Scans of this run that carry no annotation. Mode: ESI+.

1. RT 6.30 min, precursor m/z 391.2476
177.096, 681
183.034, 511
189.035, 468
197.008, 553
216.037, 511
223.052, 532
242.011, 511
252.135, 425
286.082, 596
306.984, 511
331.078, 1340
345.002, 745
356.942, 511
357.089, 660
366.914, 617
389.124, 6362
389.304, 447
391.246, 10000

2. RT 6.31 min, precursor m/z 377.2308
81.034, 450
108.076, 333
124.118, 431
163.072, 528
183.038, 392
215.156, 333
235.048, 646
271.026, 587
301.067, 450
330.022, 743
330.173, 626
333.094, 372
351.143, 372
359.102, 509
360.085, 587
375.103, 1272
375.214, 1272
377.230, 10000

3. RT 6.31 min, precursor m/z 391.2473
81.064, 936
150.063, 871
197.010, 774
257.067, 936
301.031, 710
306.162, 710
313.076, 742
331.084, 2969
341.065, 1259
352.903, 742
356.092, 1774
359.073, 2225
360.092, 1032
372.245, 871
387.697, 1000
389.121, 10000
389.699, 839
391.245, 3484

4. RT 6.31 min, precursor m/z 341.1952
85.060, 1064
165.069, 1293
182.014, 494
211.076, 646
223.131, 10000
225.893, 646
229.075, 570
263.840, 760
289.189, 608
290.051, 1103
290.880, 950
295.122, 723
309.664, 532
323.272, 608
327.081, 1027

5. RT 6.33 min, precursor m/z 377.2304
156.095, 635
213.139, 608
235.051, 746
262.908, 663
271.069, 773
305.047, 608
314.087, 525
320.914, 801
326.978, 718
327.837, 497
332.675, 663
343.250, 746
351.010, 773
358.902, 497
361.060, 552
369.197, 580
375.110, 829
377.229, 10000

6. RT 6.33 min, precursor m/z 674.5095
117.088, 2588
175.119, 1404
175.140, 1228
203.131, 1360
233.178, 2192
255.086, 1140
289.906, 1448
296.939, 1754
313.199, 1316
393.014, 1140
482.275, 1140
498.155, 1974
557.233, 1710
570.211, 1184
657.479, 5220
658.481, 1536
672.353, 1140
674.510, 10000

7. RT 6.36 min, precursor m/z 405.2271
84.081, 828
131.990, 1104
155.031, 1138
187.109, 828
229.204, 1207
241.075, 1276
247.091, 655
255.900, 793
260.142, 1035
281.109, 1552
293.168, 724
294.206, 793
295.148, 724
307.143, 793
387.222, 724
388.202, 690
403.147, 1276
405.227, 10000

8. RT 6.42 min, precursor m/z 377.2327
173.090, 961
251.093, 598
285.124, 571
289.022, 883
317.067, 571
319.026, 442
329.164, 598
329.990, 545
332.848, 442
357.071, 416
374.084, 701
375.104, 2546
375.214, 364
377.232, 10000

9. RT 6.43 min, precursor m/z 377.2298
97.077, 956
139.034, 919
175.164, 845
193.122, 772
211.143, 662
266.130, 1471
279.033, 1140
283.128, 809
286.085, 845
331.086, 919
331.395, 845
332.224, 1103
338.126, 845
342.227, 698
345.039, 845
357.280, 809
375.114, 2610
377.230, 10000

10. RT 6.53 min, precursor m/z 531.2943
145.114, 641
155.093, 1050
177.106, 612
181.063, 699
202.996, 641
215.123, 816
218.072, 904
247.130, 991
255.100, 699
269.163, 758
307.104, 612
323.150, 845
349.170, 787
359.977, 1166
376.083, 933
454.051, 729
529.297, 671
531.294, 10000

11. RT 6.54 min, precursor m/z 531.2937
87.079, 351
89.052, 547
167.101, 519
195.126, 463
203.179, 351
251.133, 407
303.146, 561
313.101, 365
339.937, 365
345.065, 351
403.034, 351
448.862, 393
464.150, 533
515.358, 547
528.406, 379
529.272, 575
529.300, 421
531.297, 10000

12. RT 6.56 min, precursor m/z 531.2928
238.873, 464
249.071, 481
277.207, 570
278.033, 570
303.147, 481
331.153, 570
359.136, 553
363.250, 464
365.203, 481
366.280, 428
437.176, 464
441.907, 464
443.049, 660
448.283, 428
461.719, 481
515.366, 570
516.370, 802
531.294, 10000

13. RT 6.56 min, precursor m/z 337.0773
87.075, 350
93.065, 438
109.064, 503
151.068, 394
169.023, 569
171.106, 438
205.936, 350
228.039, 416
277.207, 394
281.000, 635
291.198, 372
299.068, 416
308.911, 591
319.164, 416
329.058, 569
334.941, 372
335.214, 394
337.073, 10000

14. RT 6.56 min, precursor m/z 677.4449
117.088, 616
133.075, 616
283.928, 552
374.054, 573
386.349, 531
393.263, 679
467.273, 616
475.260, 488
493.050, 658
518.680, 637
545.014, 616
568.199, 488
573.543, 510
581.472, 573
651.047, 488
674.483, 637
675.435, 637
677.442, 10000

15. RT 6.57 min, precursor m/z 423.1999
151.005, 1019
174.983, 602
201.864, 880
210.117, 1111
237.028, 833
242.078, 1157
247.084, 1945
314.260, 555
315.184, 972
318.175, 741
338.901, 787
339.116, 926
349.054, 1250
370.982, 509
377.048, 1296
385.195, 648
398.990, 648
423.197, 10000

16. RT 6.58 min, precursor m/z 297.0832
136.934, 542
207.034, 659
209.013, 2006
223.027, 1039
225.041, 6646
226.039, 1346
229.005, 1083
265.016, 1654
267.000, 8652
267.999, 600
268.991, 849
281.049, 4026
281.338, 571
282.053, 1127
283.029, 10000
284.031, 3235
285.028, 586
297.084, 703

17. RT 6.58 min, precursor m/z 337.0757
101.089, 263
151.008, 300
165.083, 216
167.100, 207
169.034, 225
173.005, 216
195.034, 225
197.024, 207
224.077, 253
226.060, 629
227.026, 225
229.033, 253
278.975, 413
283.281, 216
295.937, 291
302.218, 263
304.088, 235
337.077, 10000

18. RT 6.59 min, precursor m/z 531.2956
121.059, 1353
133.084, 1066
233.200, 1066
280.174, 1598
282.696, 1025
289.021, 1147
291.197, 1926
303.089, 1311
347.095, 1476
371.046, 1188
389.948, 1229
459.859, 1025
483.389, 1311
485.725, 1107
494.351, 1066
495.171, 1271
515.362, 2583
531.294, 10000

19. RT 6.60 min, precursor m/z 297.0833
190.982, 832
207.035, 570
209.010, 693
223.022, 693
225.040, 3882
226.049, 863
227.023, 1017
241.069, 478
248.987, 2019
265.017, 1187
266.996, 3713
267.997, 1078
269.001, 678
281.053, 3313
283.032, 10000
284.032, 1772
285.033, 1326
297.084, 1063

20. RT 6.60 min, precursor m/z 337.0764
149.009, 151
173.009, 160
186.035, 499
189.114, 223
192.931, 223
225.068, 267
226.059, 142
227.065, 169
227.179, 205
251.982, 169
264.044, 223
273.193, 151
291.193, 249
299.061, 142
300.061, 205
335.062, 196
335.227, 134
337.077, 10000

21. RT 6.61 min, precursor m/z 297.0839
193.017, 1428
209.015, 2117
220.991, 1428
225.042, 8467
227.021, 4126
227.045, 1270
229.011, 1376
239.151, 1217
248.989, 1164
255.004, 1270
266.999, 10000
281.010, 1852
281.043, 3704
282.053, 2751
283.032, 7515
283.179, 1958
285.018, 1534
295.164, 1217

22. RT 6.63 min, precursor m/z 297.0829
90.976, 2971
99.079, 3464
133.099, 2079
167.017, 2377
192.001, 2476
197.013, 3960
205.038, 2079
225.043, 2773
230.911, 2278
237.185, 2278
248.998, 3267
250.942, 2278
262.099, 2871
263.123, 2079
266.995, 2773
281.049, 4355
283.030, 10000
284.037, 3762

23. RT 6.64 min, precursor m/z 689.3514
133.086, 603
142.071, 499
197.128, 457
201.029, 520
232.964, 478
277.213, 478
319.035, 478
359.037, 686
377.227, 499
417.236, 665
426.195, 520
465.226, 1081
466.206, 1164
470.671, 582
602.242, 665
606.109, 478
687.385, 499
689.348, 10000

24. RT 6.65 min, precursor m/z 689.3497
91.033, 665
208.049, 642
277.071, 528
323.103, 711
378.819, 803
418.861, 596
426.979, 642
465.218, 1354
466.216, 1514
467.207, 826
495.307, 619
561.014, 711
588.313, 551
601.068, 688
618.824, 596
639.551, 688
662.315, 573
689.354, 10000

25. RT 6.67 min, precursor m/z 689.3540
85.062, 573
129.069, 524
134.101, 524
144.932, 524
185.789, 549
323.149, 648
348.932, 524
368.952, 1197
374.178, 524
375.881, 549
395.209, 673
465.211, 1671
479.218, 648
515.190, 623
551.326, 997
630.224, 549
651.134, 748
689.353, 10000

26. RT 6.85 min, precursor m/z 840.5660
87.041, 2380
131.077, 1428
133.086, 1857
177.106, 2000
179.124, 1238
201.080, 1714
233.189, 1143
335.200, 1714
415.252, 1333
429.243, 1190
451.233, 1333
453.323, 1428
456.263, 1285
575.391, 1285
601.326, 1190
789.372, 2000
823.538, 2620
840.566, 10000

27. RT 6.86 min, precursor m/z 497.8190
89.055, 5601
133.084, 6230
147.077, 2971
175.098, 3201
177.107, 8057
188.099, 3428
191.105, 2856
199.130, 3201
199.156, 2400
221.143, 3887
232.129, 10000
243.146, 2686
261.143, 3030
276.155, 4229
327.202, 4229
366.927, 2400
437.230, 3086
481.258, 4172

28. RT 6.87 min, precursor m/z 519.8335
89.055, 10000
133.084, 7817
155.100, 3032
177.111, 4043
199.127, 2607
210.120, 2607
221.136, 9307
232.129, 9253
254.146, 7021
261.130, 5264
266.168, 3936
274.178, 2446
276.156, 3245
327.198, 2820
481.259, 3564
500.336, 2500
500.830, 5161
511.819, 4575

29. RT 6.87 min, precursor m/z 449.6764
83.081, 1210
84.041, 2278
130.047, 3843
170.029, 1282
177.033, 1780
188.108, 1459
217.077, 1139
246.123, 1139
247.083, 1068
337.236, 1886
371.057, 1139
389.152, 1210
409.148, 1068
412.661, 1174
422.990, 1388
441.164, 1672
441.666, 2206
449.680, 10000

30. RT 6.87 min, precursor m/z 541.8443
87.041, 2727
89.055, 6797
133.084, 10000
144.078, 2510
155.096, 3333
177.109, 6753
188.104, 2295
199.122, 2986
210.117, 3333
221.139, 4243
232.127, 6016
259.206, 3723
261.131, 2424
437.236, 3074
441.277, 2642
522.341, 2380
531.361, 3291
533.852, 3809

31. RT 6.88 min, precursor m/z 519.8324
89.055, 5249
102.065, 3074
113.131, 2625
133.083, 10000
147.079, 2961
177.113, 8994
199.128, 6089
210.118, 3127
232.126, 3352
243.156, 3464
252.167, 2625
254.145, 3574
259.207, 2681
393.214, 3630
459.295, 2515
498.482, 2458
503.315, 2625
517.380, 3464

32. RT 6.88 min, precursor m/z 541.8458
87.042, 1919
89.055, 10000
133.083, 6001
177.109, 5063
188.104, 2939
210.113, 3960
221.137, 5225
243.153, 2285
254.145, 3225
265.164, 3389
274.183, 2245
276.154, 4939
296.194, 2408
349.184, 4204
498.497, 2734
533.332, 3796
539.880, 1959
541.844, 3591

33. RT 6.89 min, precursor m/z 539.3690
89.055, 3130
102.062, 1338
133.083, 2189
175.097, 1216
177.117, 1793
188.101, 2158
199.128, 2006
228.125, 1246
232.135, 1581
254.145, 1854
269.110, 1581
367.750, 1489
369.728, 1185
498.487, 1398
525.293, 1975
530.849, 2006
533.342, 1581
537.339, 10000

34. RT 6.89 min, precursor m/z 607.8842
89.052, 2090
133.086, 10000
166.091, 2339
173.095, 1990
177.111, 1692
221.139, 3831
241.111, 1692
255.244, 1891
287.169, 1891
297.087, 1741
345.744, 1940
554.290, 1791
564.347, 1791
569.315, 1741
596.898, 3333
597.388, 3035
599.891, 2986
605.402, 4377

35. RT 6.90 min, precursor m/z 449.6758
76.039, 1192
84.038, 2773
130.047, 8296
173.072, 1216
177.025, 1654
225.144, 730
243.041, 1313
282.113, 2068
296.134, 754
309.699, 754
312.113, 730
355.162, 827
410.708, 779
412.670, 1119
428.236, 803
441.158, 900
441.671, 1923
449.679, 10000

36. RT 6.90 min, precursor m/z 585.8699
133.076, 5610
155.110, 4634
177.110, 4268
185.136, 3901
221.142, 4756
254.144, 6953
298.167, 4268
320.682, 4268
327.193, 3779
333.119, 3901
437.233, 4512
494.548, 3901
537.774, 3779
569.318, 4512
574.877, 6221
582.364, 10000
583.324, 4146
583.399, 5366

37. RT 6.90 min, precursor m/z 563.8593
89.054, 5942
133.083, 9854
177.112, 6665
199.124, 7969
221.137, 10000
243.139, 5654
243.162, 4639
252.166, 4639
276.151, 5220
282.181, 4639
315.216, 5942
337.235, 5073
349.186, 6523
371.233, 5942
393.208, 7827
520.340, 4783
555.356, 4783
561.376, 5942

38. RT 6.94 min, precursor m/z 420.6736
84.039, 2537
130.049, 4829
197.055, 1464
201.037, 1268
210.116, 1268
243.041, 1464
243.146, 1561
253.127, 1317
283.123, 1708
333.255, 1464
338.178, 1268
351.190, 1854
352.273, 1464
356.944, 1219
389.169, 1610
412.651, 1268
419.136, 1464
420.672, 10000

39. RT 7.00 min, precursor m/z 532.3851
121.066, 1093
227.086, 1335
232.896, 1174
277.092, 1133
277.203, 1335
331.273, 2510
367.155, 1215
403.225, 1984
426.052, 1295
445.052, 1133
471.319, 2064
515.354, 2106
516.366, 2754
529.123, 1377
529.281, 10000
530.283, 2064
530.768, 1174
532.391, 6558

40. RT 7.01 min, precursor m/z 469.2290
87.083, 1675
91.050, 1722
133.084, 2488
177.031, 1339
197.049, 1388
253.122, 1627
281.103, 1339
299.116, 2966
331.118, 2057
379.194, 2393
407.102, 1770
425.121, 1436
434.291, 1388
460.226, 10000
460.721, 6221
460.761, 1578
463.172, 2488
466.294, 1866

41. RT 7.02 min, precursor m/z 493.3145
83.043, 984
89.053, 1025
129.062, 1353
161.133, 1066
175.142, 1681
199.062, 1025
235.118, 1066
265.166, 1107
267.157, 2418
269.180, 1434
281.171, 1107
287.144, 1394
288.926, 1107
301.219, 2008
322.977, 1229
354.765, 1394
419.244, 1434
493.319, 10000

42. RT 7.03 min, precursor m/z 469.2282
125.012, 1069
128.954, 1069
159.116, 1383
219.048, 1006
251.105, 1038
299.119, 2358
322.121, 3962
329.112, 1006
359.206, 1730
387.166, 1132
389.136, 1100
394.087, 1069
460.227, 10000
460.314, 1038
460.723, 7485
461.230, 2452
467.260, 1132
469.229, 5913

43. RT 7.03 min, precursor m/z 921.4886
212.916, 2185
229.923, 1681
245.940, 4370
247.929, 4329
248.924, 2688
250.898, 1891
319.945, 1975
321.929, 4243
453.954, 3403
558.399, 1848
565.966, 3066
566.952, 1765
627.297, 2646
657.985, 1891
677.979, 5000
697.350, 1722
789.990, 5083
921.488, 10000

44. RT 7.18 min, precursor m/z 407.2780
95.082, 598
153.992, 524
156.033, 798
163.028, 449
177.054, 449
177.081, 499
259.069, 598
287.057, 449
348.923, 474
360.681, 524
367.166, 424
405.203, 873
405.255, 2468
407.277, 10000

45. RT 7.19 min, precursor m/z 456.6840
84.041, 2341
89.055, 1610
128.946, 2390
130.049, 4390
177.031, 2390
243.071, 1415
254.142, 1757
257.116, 1464
310.140, 1464
336.945, 1561
355.129, 1757
388.657, 1951
390.127, 1757
408.200, 1415
426.164, 1415
442.696, 1561
453.767, 1464
456.689, 10000

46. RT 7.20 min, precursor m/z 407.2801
171.060, 625
202.118, 833
214.122, 833
276.182, 695
277.912, 555
304.063, 590
328.918, 660
329.192, 729
336.934, 1284
345.188, 868
361.169, 1146
365.171, 764
366.868, 660
371.949, 764
390.140, 798
405.219, 695
405.262, 7012
407.275, 10000

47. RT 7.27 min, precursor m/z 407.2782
167.057, 732
181.022, 840
199.044, 732
210.119, 894
231.179, 759
238.983, 651
269.106, 488
272.097, 677
281.180, 651
285.132, 732
293.099, 623
299.095, 623
362.862, 677
363.237, 677
387.149, 759
405.115, 596
405.264, 4282
407.281, 10000

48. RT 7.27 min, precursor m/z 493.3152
111.006, 642
207.057, 642
223.130, 811
269.062, 743
299.967, 743
361.031, 642
385.142, 642
402.655, 912
411.159, 946
415.262, 709
442.710, 946
449.088, 1115
463.723, 878
467.078, 845
471.791, 676
483.273, 1081
490.355, 946
493.318, 10000

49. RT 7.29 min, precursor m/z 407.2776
99.078, 981
134.020, 1355
177.119, 748
207.018, 981
255.142, 888
261.103, 841
281.107, 981
290.939, 1215
298.178, 795
299.107, 934
309.701, 981
353.201, 1121
365.010, 1589
369.885, 1776
382.024, 981
404.711, 795
405.261, 10000
407.282, 6685

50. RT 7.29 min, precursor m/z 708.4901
89.047, 944
133.083, 2605
133.118, 981
141.054, 1245
147.076, 1660
197.112, 1170
247.146, 981
277.231, 1660
299.197, 1057
375.212, 1057
397.214, 1396
520.244, 1132
522.534, 944
537.906, 1132
586.685, 944
647.457, 1207
692.600, 1321
708.495, 10000

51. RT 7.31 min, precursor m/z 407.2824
149.949, 1240
156.102, 1240
161.089, 1611
161.127, 1074
174.107, 1364
224.140, 826
260.122, 1488
273.077, 1116
290.925, 1488
294.873, 1074
317.162, 1322
327.216, 868
353.065, 868
358.894, 950
379.248, 1157
405.268, 10000
405.411, 868
407.279, 6943

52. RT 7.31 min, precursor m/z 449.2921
128.958, 594
133.078, 1009
161.120, 623
267.108, 594
268.093, 682
284.964, 950
295.933, 623
299.137, 653
331.162, 712
333.045, 771
349.221, 771
371.245, 712
396.237, 594
409.147, 623
419.173, 653
439.252, 861
442.800, 742
449.287, 10000

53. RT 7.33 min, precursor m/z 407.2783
113.128, 978
117.017, 1155
118.918, 1333
155.100, 1111
161.135, 756
167.027, 1422
228.098, 933
245.131, 1155
297.158, 1111
319.859, 933
333.034, 711
370.912, 1200
378.762, 800
387.202, 1245
405.187, 845
405.269, 5557
405.319, 1333
407.281, 10000

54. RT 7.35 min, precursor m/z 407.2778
200.043, 712
205.116, 1022
218.113, 619
235.043, 526
262.113, 526
298.857, 743
310.912, 1146
312.327, 867
312.930, 526
327.128, 619
342.928, 929
345.995, 681
359.144, 959
364.965, 526
380.845, 991
385.905, 743
395.824, 836
405.261, 10000

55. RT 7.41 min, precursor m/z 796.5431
83.007, 1179
89.055, 3435
133.081, 1436
147.074, 1589
166.092, 1230
175.096, 1384
177.126, 1179
233.190, 2410
333.177, 1230
428.855, 1333
520.192, 1794
562.078, 1333
610.912, 1794
693.172, 1230
768.825, 1436
793.495, 1487
795.022, 1282
796.550, 10000

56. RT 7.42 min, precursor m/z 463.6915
85.026, 1096
130.048, 3787
142.031, 1395
164.927, 1096
168.099, 1196
177.030, 2094
280.142, 1229
335.255, 1130
383.152, 1561
399.185, 1295
404.193, 1395
426.677, 1661
427.180, 2292
447.677, 1262
448.192, 1096
455.183, 3621
459.214, 2225
463.693, 10000

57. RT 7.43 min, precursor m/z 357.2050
133.083, 1003
135.076, 1599
142.999, 1115
149.009, 1672
166.084, 892
190.031, 855
191.013, 855
191.102, 1115
196.957, 967
217.132, 669
224.940, 781
227.129, 2119
233.973, 1041
241.019, 1263
275.204, 855
286.171, 669
303.226, 743
357.203, 10000

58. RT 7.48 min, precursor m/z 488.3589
121.064, 1522
133.082, 1268
155.100, 1087
177.110, 5146
221.141, 1232
233.190, 1740
303.235, 1377
313.275, 2065
315.176, 1268
359.213, 5869
360.215, 1666
442.196, 1305
465.310, 1558
471.335, 8911
472.334, 3008
474.017, 1160
486.257, 1123
488.362, 10000

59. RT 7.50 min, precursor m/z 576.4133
89.056, 1945
121.062, 1284
133.085, 1660
165.091, 569
167.103, 514
177.111, 1174
178.115, 514
209.114, 587
211.126, 514
221.139, 560
233.188, 2522
277.216, 1238
323.199, 459
447.260, 1138
448.265, 468
559.386, 4414
560.392, 1431
576.415, 10000

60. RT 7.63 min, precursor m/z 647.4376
89.056, 3689
121.061, 2710
133.082, 3733
165.087, 1422
175.095, 1934
177.112, 4578
219.119, 1400
221.142, 1000
233.189, 4822
235.134, 1111
265.162, 1711
277.214, 3823
278.241, 1022
321.248, 1934
322.248, 1578
515.366, 933
535.315, 1311
647.443, 10000

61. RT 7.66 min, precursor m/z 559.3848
89.054, 1752
121.064, 2080
133.084, 6279
147.077, 2227
163.113, 1497
165.090, 2408
177.114, 2043
209.118, 2227
233.189, 2554
267.163, 1825
277.214, 4526
278.220, 2482
285.010, 1423
315.181, 1460
359.207, 1678
447.261, 8247
535.300, 1642
559.390, 10000

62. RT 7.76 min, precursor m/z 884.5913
133.080, 915
147.080, 496
149.093, 403
160.099, 481
165.087, 543
177.129, 589
233.181, 419
237.127, 434
258.033, 419
271.137, 465
277.216, 651
361.238, 651
652.266, 419
695.919, 481
745.022, 465
817.489, 682
867.560, 1054
884.596, 10000

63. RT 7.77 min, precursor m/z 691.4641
89.057, 3452
133.084, 4683
147.083, 1786
165.088, 1865
175.093, 1865
177.090, 1825
177.112, 3491
219.122, 1707
221.143, 1746
233.195, 4443
234.193, 1707
259.213, 1508
265.172, 1666
277.215, 3650
322.257, 1508
441.274, 1389
579.329, 1904
691.472, 10000

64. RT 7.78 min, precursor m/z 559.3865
89.054, 2622
90.064, 809
113.130, 1025
133.085, 3176
134.091, 1124
165.086, 947
177.110, 3076
221.137, 2466
233.197, 986
239.151, 1183
277.218, 4399
278.224, 789
321.252, 908
322.243, 1301
362.421, 789
447.262, 3845
477.258, 809
559.390, 10000

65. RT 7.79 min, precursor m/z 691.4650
87.041, 1823
89.058, 3220
133.085, 5425
165.086, 1526
175.106, 1356
177.110, 2076
221.135, 2457
233.190, 5000
265.161, 2457
273.946, 1483
277.221, 1949
321.249, 2161
331.181, 1313
350.180, 1356
365.272, 1483
367.957, 1356
647.439, 2288
691.468, 10000

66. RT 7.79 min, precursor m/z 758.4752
93.064, 251
133.096, 251
155.063, 368
175.097, 251
202.081, 360
259.210, 268
271.152, 301
279.226, 435
287.145, 368
419.228, 435
435.218, 293
507.280, 737
508.280, 318
535.286, 310
754.559, 787
755.453, 335
755.524, 335
758.477, 10000

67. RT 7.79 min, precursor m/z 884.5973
87.034, 598
89.055, 1892
113.129, 817
129.048, 558
131.070, 1235
150.070, 578
177.097, 478
233.191, 1195
243.115, 538
277.214, 1195
309.193, 518
486.771, 498
710.320, 518
728.621, 637
767.455, 478
774.809, 478
868.433, 637
884.596, 10000

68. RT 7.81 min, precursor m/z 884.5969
89.056, 865
99.984, 506
105.041, 739
159.119, 591
177.112, 907
209.103, 506
220.129, 527
233.193, 675
277.216, 612
277.236, 591
278.216, 886
349.240, 570
425.005, 527
442.458, 633
548.395, 570
738.342, 570
868.555, 548
884.590, 10000

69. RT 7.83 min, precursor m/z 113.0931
95.076, 1108
98.971, 671
99.014, 991
107.009, 933
110.012, 904
113.093, 10000

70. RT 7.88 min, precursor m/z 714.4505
89.056, 347
121.062, 227
211.756, 221
215.086, 197
243.118, 257
246.110, 251
257.136, 191
259.112, 245
271.152, 335
301.877, 203
375.210, 323
391.190, 329
436.228, 364
508.292, 257
694.477, 197
710.497, 203
711.490, 245
714.449, 10000

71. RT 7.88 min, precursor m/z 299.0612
91.059, 956
100.993, 928
149.003, 493
162.956, 812
181.121, 551
192.995, 754
197.144, 580
207.058, 580
220.029, 724
251.218, 754
251.963, 638
266.997, 696
267.031, 782
271.971, 580
279.228, 609
281.063, 724
283.183, 551
299.062, 10000

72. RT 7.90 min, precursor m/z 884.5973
89.052, 1266
128.065, 864
133.084, 3735
150.064, 1450
193.119, 803
233.187, 3550
251.082, 803
277.085, 926
277.219, 1357
413.198, 1019
419.062, 1080
479.209, 771
558.426, 1296
576.744, 926
705.716, 957
867.563, 1759
868.575, 1049
884.595, 10000

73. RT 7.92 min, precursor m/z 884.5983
119.085, 1382
123.062, 1283
125.094, 822
133.082, 2993
177.132, 855
223.169, 1151
227.125, 822
233.191, 3618
277.221, 2040
300.974, 855
313.163, 855
337.231, 855
655.359, 987
659.068, 987
797.136, 888
867.568, 1316
868.551, 1710
884.596, 10000

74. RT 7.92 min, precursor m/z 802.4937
155.066, 565
199.092, 407
215.090, 670
243.115, 381
269.122, 328
271.142, 420
276.121, 433
287.144, 499
289.133, 328
291.198, 315
433.831, 381
476.741, 315
479.240, 512
567.290, 762
729.403, 631
737.468, 355
798.543, 1327
802.497, 10000

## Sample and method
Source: Citrus sinensis
Instrument: maXis 4G
Run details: extract: ethanol (100%); material: leaf
Project: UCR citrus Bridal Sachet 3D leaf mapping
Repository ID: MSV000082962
